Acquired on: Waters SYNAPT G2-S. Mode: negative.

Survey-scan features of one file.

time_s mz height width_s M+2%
840 339.827 1.8e2 13 -
840 350.855 1.6e2 5 -
840 117.928 1.4e2 12 -
840 229.870 1.2e2 8 -
840 388.871 1.1e2 10 -
841 180.916 2.6e2 10 -
841 240.903 2.5e2 15 -
841 281.854 1.9e2 11 -
842 297.901 2.2e2 11 -
842 196.922 1.9e2 21 -
842 456.859 1.5e2 6 -
842 246.884 7.8e1 11 -
844 116.929 3.1e2 6 -
844 196.885 2.3e2 9 -
844 173.871 1.4e2 13 -
844 158.081 1.1e2 11 -
844 428.790 8.0e1 12 -
845 149.908 2.2e2 17 -
845 185.885 2.0e2 35 -
845 392.847 1.7e2 7 -
845 261.850 1.5e2 19 -
845 217.858 1.1e2 9 -
845 134.048 9.9e1 11 -
846 307.888 1.0e2 5 -
847 102.957 1.7e2 42 -
849 200.880 1.1e2 43 -
849 441.785 7.9e1 7 -
850 245.858 3.1e2 26 -
850 248.961 2.2e2 19 -
850 134.988 1.1e2 13 -
851 317.878 1.6e2 9 -
852 248.898 2.3e2 18 -
852 375.876 1.9e2 29 -
852 210.950 1.6e2 7 -
852 184.951 1.5e2 11 -
852 350.857 1.3e2 11 -
852 309.868 1.2e2 10 -
852 437.851 1.1e2 6 -
853 440.886 1.4e2 19 -
854 385.870 8.2e1 8 -
856 159.894 2.4e2 16 -
856 375.843 1.7e2 8 -
856 631.180 1.5e2 13 -
856 146.931 1.2e2 12 -
856 241.898 1.1e2 12 -
857 180.972 2.8e2 9 -
857 378.916 1.8e2 22 -
857 271.875 1.6e2 9 -
858 427.856 1.6e2 27 -
858 324.855 1.4e2 8 -
858 226.915 1.0e2 12 -
858 152.978 1.0e2 12 -
858 218.982 9.6e1 9 -
858 236.929 8.9e1 11 -
859 248.961 2.3e2 14 -
859 290.885 1.8e2 7 -
859 335.889 1.6e2 36 -
860 162.894 2.8e2 15 -
860 264.871 1.5e2 16 -
860 118.967 1.1e2 12 -
861 158.892 1.5e2 10 -
862 272.880 1.4e2 19 -
862 459.828 1.4e2 15 -
862 244.887 1.1e2 9 -
863 297.900 2.6e2 7 -
863 359.870 2.3e2 15 -
863 339.869 2.0e2 7 -
863 185.884 1.4e2 7 -
863 168.890 7.2e1 12 -
864 156.894 1.6e2 31 -
864 397.858 1.6e2 27 -
865 324.859 1.7e2 21 -
865 134.988 9.8e1 8 -
868 317.881 1.7e2 31 -
868 191.020 1.7e2 32 -
868 460.831 1.1e2 8 -
868 307.890 9.9e1 10 -
869 310.929 3.0e2 21 -
869 146.934 1.5e2 14 -
870 443.862 1.6e2 8 -
870 184.877 1.4e2 8 -
870 172.992 1.2e2 9 -
871 356.827 3.0e2 13 -
871 392.851 1.1e2 11 -
871 311.829 8.0e1 9 -
872 330.880 1.2e2 8 -
873 262.860 1.9e2 13 -
873 482.805 1.8e2 12 -
873 210.950 1.4e2 16 -
873 196.885 1.2e2 40 -
873 261.848 1.2e2 10 -
873 114.989 7.8e1 6 -
875 631.177 1.5e2 9 -
875 424.814 1.3e2 7 -
875 369.859 1.1e2 9 -
876 392.845 1.2e2 15 -
876 158.979 1.2e2 21 -
877 229.875 1.8e2 16 -
878 437.846 1.0e2 12 -
878 152.919 1.0e2 9 -
880 375.877 1.3e2 20 -
881 102.972 1.4e2 27 -
881 290.884 1.1e2 13 -
882 427.859 1.4e2 26 -
883 359.868 1.8e2 12 -
883 372.899 1.4e2 11 -
883 292.886 8.7e1 11 -
884 297.900 1.1e2 14 -
884 294.827 8.9e1 12 -
886 316.887 9.4e1 12 -
887 278.851 1.0e2 21 -
887 392.778 9.4e1 10 -
888 186.929 2.5e2 21 -
888 317.877 1.2e2 10 -
889 440.885 1.6e2 6 -
891 211.908 1.9e2 7 -
891 135.903 1.4e2 8 -
891 276.896 1.2e2 14 -
891 117.936 1.1e2 5 -
